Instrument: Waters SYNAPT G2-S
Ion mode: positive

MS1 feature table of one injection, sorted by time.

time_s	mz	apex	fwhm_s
236	193.051	1.4e3	12
236	161.060	1.2e3	44
236	136.931	1.2e3	49
236	195.101	1.0e3	20
236	333.144	5.4e2	40
236	201.956	5.3e2	76
236	286.108	5.1e2	51
236	280.096	4.1e2	28
236	138.056	2.9e2	60
241	253.179	2.0e3	16
241	303.120	1.5e3	28
241	399.161	9.6e2	28
241	281.069	6.4e2	25
241	143.086	5.4e2	23
241	195.067	3.1e2	23
244	287.090	1.9e3	23
244	233.077	1.7e3	20
244	211.095	1.6e3	16
244	139.007	1.1e3	13
244	281.136	9.3e2	40
244	233.113	3.6e2	36
244	282.221	3.5e2	120
249	364.060	1.9e3	40
249	281.098	1.5e3	36
249	257.135	8.7e2	20
249	219.064	8.0e2	25
249	409.145	5.8e2	32
253	117.935	8.8e2	144
253	337.162	5.9e2	44
253	289.140	4.0e2	49
257	344.243	1.9e3	15
257	215.127	1.8e3	15
257	205.085	1.4e3	20
257	175.148	7.7e2	28
257	283.115	4.4e2	25
257	311.086	3.7e2	33
257	318.133	3.4e2	16
261	140.069	2.1e3	124
261	249.147	1.8e3	16
261	385.145	1.8e3	25
261	229.084	1.3e3	28
261	145.063	9.3e2	28
261	231.138	6.5e2	48
261	317.138	5.1e2	56
261	229.155	4.7e2	23
261	156.043	4.3e2	115
261	325.164	2.3e2	36
264	371.168	1.7e3	32
264	231.101	1.6e3	28
264	177.128	1.6e3	28
264	243.060	1.3e3	28
264	180.102	9.4e2	23
264	301.163	8.7e2	20
264	223.096	8.1e2	12
264	182.058	8.0e2	44
264	173.133	6.4e2	71
264	251.095	6.4e2	28
264	123.118	3.3e2	36
264	141.019	2.3e2	36
269	175.112	1.8e3	25
269	211.133	1.2e3	23
269	453.209	9.4e2	23
269	325.180	8.4e2	28
269	125.987	8.0e2	41
269	239.059	3.1e2	25
272	221.117	1.1e3	16
272	151.076	9.4e2	20
272	233.153	6.6e2	40
272	173.984	3.2e2	59
272	315.120	2.8e2	23
272	201.165	2.7e2	59
277	265.143	2.0e3	20
277	131.086	1.7e3	16
277	275.126	1.5e3	28
277	275.162	1.5e3	44
277	235.170	1.5e3	36
277	205.123	1.4e3	16
277	157.101	1.2e3	28
277	141.070	1.1e3	25
277	185.132	1.0e3	21
277	143.086	9.0e2	28
277	153.067	8.3e2	20
277	171.117	7.3e2	33
277	223.132	6.2e2	24
277	191.144	5.7e2	16
277	215.107	4.2e2	32
277	179.070	4.0e2	28
277	136.049	3.0e2	36
277	167.086	2.7e2	33
277	217.086	2.3e2	40
281	252.128	3.0e2	20
281	194.928	2.3e2	52
285	190.933	1.6e3	168
285	291.155	1.4e3	23
285	159.957	1.4e3	72
285	356.243	9.3e2	49
285	308.152	8.3e2	16
285	116.951	3.1e2	56
285	473.198	2.8e2	24
289	193.050	1.6e3	20
289	207.099	1.5e3	16
289	112.956	8.2e2	144
289	223.063	8.0e2	16
289	114.972	6.2e2	67
289	321.166	3.6e2	72
289	317.121	2.8e2	28
289	177.969	1.9e2	43
292	165.092	1.5e3	28
292	264.127	9.7e2	12
292	241.105	8.7e2	33
292	102.014	4.4e2	156
292	213.110	2.8e2	35
297	199.021	1.9e3	28
297	247.133	1.7e3	36
297	149.096	1.6e3	16
297	289.102	1.5e3	20
297	245.116	8.9e2	28
297	163.112	8.5e2	16
297	209.939	7.6e2	173
297	263.128	6.5e2	23
297	109.065	4.4e2	23
297	131.962	2.7e2	52
297	226.966	2.3e2	44
300	285.075	8.5e2	36
300	209.080	5.6e2	16
300	138.990	4.0e2	40
300	235.094	2.5e2	23
300	175.149	2.4e2	48
305	360.238	1.8e3	16
305	305.098	1.3e3	28
305	214.918	4.1e2	77
305	165.055	3.9e2	24
305	201.887	2.5e2	41
305	141.066	2.1e2	28
305	309.936	1.6e2	23
309	219.101	2.1e3	28
309	208.944	7.0e2	155
309	250.900	4.3e2	56
313	233.078	2.0e3	15
313	370.222	1.6e3	39
313	149.024	1.1e3	15
313	318.228	9.5e2	39
313	180.103	8.7e2	12
313	149.060	7.0e2	36
313	286.923	6.2e2	16
313	179.065	4.2e2	36
313	309.082	3.0e2	23
317	567.297	8.6e2	24
317	221.083	5.0e2	33
317	220.112	2.9e2	56
317	232.986	2.3e2	31
317	179.144	1.5e2	23
320	239.059	1.9e3	15
320	331.208	1.6e3	23
320	245.077	1.4e3	24
320	346.258	7.8e2	36
325	316.212	1.0e3	53
325	281.139	8.1e2	28
325	215.108	4.4e2	20
325	199.180	2.6e2	67
328	137.097	1.1e3	23
328	236.938	8.9e2	87
328	341.120	7.2e2	36
328	130.967	6.7e2	115
328	237.934	5.3e2	52
328	124.087	3.2e2	84
328	103.956	3.0e2	95
328	325.058	2.7e2	16
333	268.911	1.4e3	67
333	125.987	1.3e3	36
333	165.091	1.3e3	16
333	218.928	1.1e3	92
333	141.959	9.9e2	132
333	151.923	8.6e2	67
333	142.966	5.9e2	92
333	110.009	5.9e2	28
333	184.886	3.6e2	67
333	135.992	3.0e2	72
333	111.968	2.8e2	24
333	138.964	2.7e2	36
336	315.086	1.7e3	33
336	126.972	1.1e3	61
336	407.166	1.1e3	25
336	245.895	8.6e2	43
336	100.957	7.7e2	79
336	158.962	7.7e2	175
336	229.085	7.0e2	60
336	223.907	5.2e2	92
336	367.170	3.5e2	15
336	101.941	3.4e2	64
341	227.128	1.2e3	32
341	117.960	2.9e2	40
345	345.097	9.9e2	32
345	486.232	5.9e2	20
348	239.090	1.9e3	20
348	221.117	1.4e3	20
348	309.131	1.4e3	60
348	289.104	8.1e2	33
348	159.957	7.3e2	32
348	360.185	6.4e2	33
